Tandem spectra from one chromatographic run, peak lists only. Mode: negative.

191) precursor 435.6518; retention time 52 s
126.9053:1.000;311.7484:0.079;435.6503:0.417

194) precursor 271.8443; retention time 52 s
126.9048:1.000;156.9295:0.066

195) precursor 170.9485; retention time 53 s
111.9283:1.000

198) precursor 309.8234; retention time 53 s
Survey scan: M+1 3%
126.9044:1.000;126.9356:0.069;128.9291:0.068;170.9769:0.064

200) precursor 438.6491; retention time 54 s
126.9045:0.817;311.7461:1.000;313.7399:0.361;436.6493:0.139;438.6495:0.163

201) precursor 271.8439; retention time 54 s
114.0876:0.059;126.9048:1.000;154.9276:0.123;254.8114:0.072

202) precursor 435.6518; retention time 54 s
126.9049:1.000;194.9566:0.074;435.6524:0.389

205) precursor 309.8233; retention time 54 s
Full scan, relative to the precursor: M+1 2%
124.9865:0.050;126.9050:1.000;168.9438:0.066

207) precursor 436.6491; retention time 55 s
126.9045:1.000;311.7334:0.070;311.7451:0.271

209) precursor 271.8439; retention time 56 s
114.9834:0.054;126.9045:1.000

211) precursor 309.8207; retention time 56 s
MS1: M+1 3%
126.9046:1.000;128.9306:0.083

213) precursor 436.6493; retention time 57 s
126.9048:1.000;311.7441:0.518;436.6491:0.879

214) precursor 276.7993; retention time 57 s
126.9051:1.000;276.8000:0.500

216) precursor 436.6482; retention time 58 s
126.9045:1.000;126.9354:0.112;311.7452:0.690

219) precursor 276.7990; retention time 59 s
126.9050:1.000;276.7989:0.457

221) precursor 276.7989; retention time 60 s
126.9047:1.000;276.7994:0.599

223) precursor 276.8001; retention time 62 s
126.9046:1.000;276.7993:0.528

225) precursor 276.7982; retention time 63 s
126.9050:1.000;276.8001:0.493

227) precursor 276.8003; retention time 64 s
126.9048:1.000;276.7989:0.498

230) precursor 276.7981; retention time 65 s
126.9051:1.000;276.7994:0.567

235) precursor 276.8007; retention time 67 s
126.9048:1.000;276.7996:0.400

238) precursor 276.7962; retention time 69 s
126.9050:1.000;276.7990:0.594

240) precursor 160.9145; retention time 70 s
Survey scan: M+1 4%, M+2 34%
118.9040:1.000

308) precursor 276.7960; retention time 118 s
126.9050:1.000;276.7989:0.449

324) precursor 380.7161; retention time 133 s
126.9049:1.000;380.7139:0.142

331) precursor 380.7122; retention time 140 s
126.9046:1.000;380.7139:0.124

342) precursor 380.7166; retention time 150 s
126.9048:1.000;380.7123:0.143

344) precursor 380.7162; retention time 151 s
126.9049:1.000;380.7134:0.154

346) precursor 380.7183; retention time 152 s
126.9049:1.000;380.7157:0.106

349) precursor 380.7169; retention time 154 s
126.9047:1.000;380.7138:0.127

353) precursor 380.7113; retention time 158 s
126.9048:1.000;380.7136:0.115

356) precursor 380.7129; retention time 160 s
126.9049:1.000;380.7151:0.133

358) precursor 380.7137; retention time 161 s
126.9052:1.000;380.7138:0.089

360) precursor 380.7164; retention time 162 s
126.9049:1.000;380.7137:0.149

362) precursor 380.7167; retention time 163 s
126.9051:1.000;380.7132:0.116

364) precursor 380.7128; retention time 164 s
126.9050:1.000;380.7134:0.135

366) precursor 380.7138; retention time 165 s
126.9048:1.000;380.7139:0.125

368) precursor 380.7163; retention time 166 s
126.9053:1.000;380.7136:0.158

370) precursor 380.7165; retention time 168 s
126.9052:1.000;380.7153:0.109

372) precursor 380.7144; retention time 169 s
126.9049:1.000;380.7146:0.105

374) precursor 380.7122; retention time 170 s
126.9047:1.000;380.7142:0.157

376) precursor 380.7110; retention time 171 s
126.9049:1.000;380.7138:0.155

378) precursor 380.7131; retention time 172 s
126.9048:1.000;380.7139:0.154

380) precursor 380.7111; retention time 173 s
126.9049:1.000;380.7133:0.114

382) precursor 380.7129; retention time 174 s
126.9051:1.000;380.7137:0.099

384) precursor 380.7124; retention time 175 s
126.9048:1.000;380.7128:0.124

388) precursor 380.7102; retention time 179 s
126.9047:1.000;380.7157:0.115

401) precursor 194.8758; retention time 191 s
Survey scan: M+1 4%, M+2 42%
176.8867:1.000

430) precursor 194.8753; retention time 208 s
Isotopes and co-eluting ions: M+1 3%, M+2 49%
118.9037:1.000

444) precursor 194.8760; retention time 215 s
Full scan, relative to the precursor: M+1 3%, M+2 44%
118.9053:1.000

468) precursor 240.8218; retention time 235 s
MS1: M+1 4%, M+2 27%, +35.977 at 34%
116.8919:1.000

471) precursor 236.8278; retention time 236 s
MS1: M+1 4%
114.8960:1.000

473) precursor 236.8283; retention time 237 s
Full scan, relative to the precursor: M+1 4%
126.9053:1.000

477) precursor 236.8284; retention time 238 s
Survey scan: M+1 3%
114.8962:1.000

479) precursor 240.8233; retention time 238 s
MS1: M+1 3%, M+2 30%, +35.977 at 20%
116.8954:1.000

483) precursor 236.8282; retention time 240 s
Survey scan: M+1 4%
114.8959:1.000

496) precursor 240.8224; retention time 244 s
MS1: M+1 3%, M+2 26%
116.8903:1.000

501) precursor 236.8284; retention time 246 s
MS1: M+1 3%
114.8948:1.000

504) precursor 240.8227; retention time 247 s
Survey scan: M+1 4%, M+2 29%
118.8904:1.000

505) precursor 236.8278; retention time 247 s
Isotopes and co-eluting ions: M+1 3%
114.8955:1.000

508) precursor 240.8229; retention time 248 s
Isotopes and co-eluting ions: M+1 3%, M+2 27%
116.8925:1.000

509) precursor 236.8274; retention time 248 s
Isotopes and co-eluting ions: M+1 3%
114.8941:1.000

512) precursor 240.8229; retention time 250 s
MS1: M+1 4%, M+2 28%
118.8892:1.000

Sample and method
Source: Asparagopsis taxiformis
Mass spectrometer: Bruker timsTOF
Study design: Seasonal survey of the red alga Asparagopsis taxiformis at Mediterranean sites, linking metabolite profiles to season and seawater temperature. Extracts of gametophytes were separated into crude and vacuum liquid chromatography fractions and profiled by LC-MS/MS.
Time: Summer
Sampling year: 2021
Material: gametophyte thalli
Extract: crude extract
Project: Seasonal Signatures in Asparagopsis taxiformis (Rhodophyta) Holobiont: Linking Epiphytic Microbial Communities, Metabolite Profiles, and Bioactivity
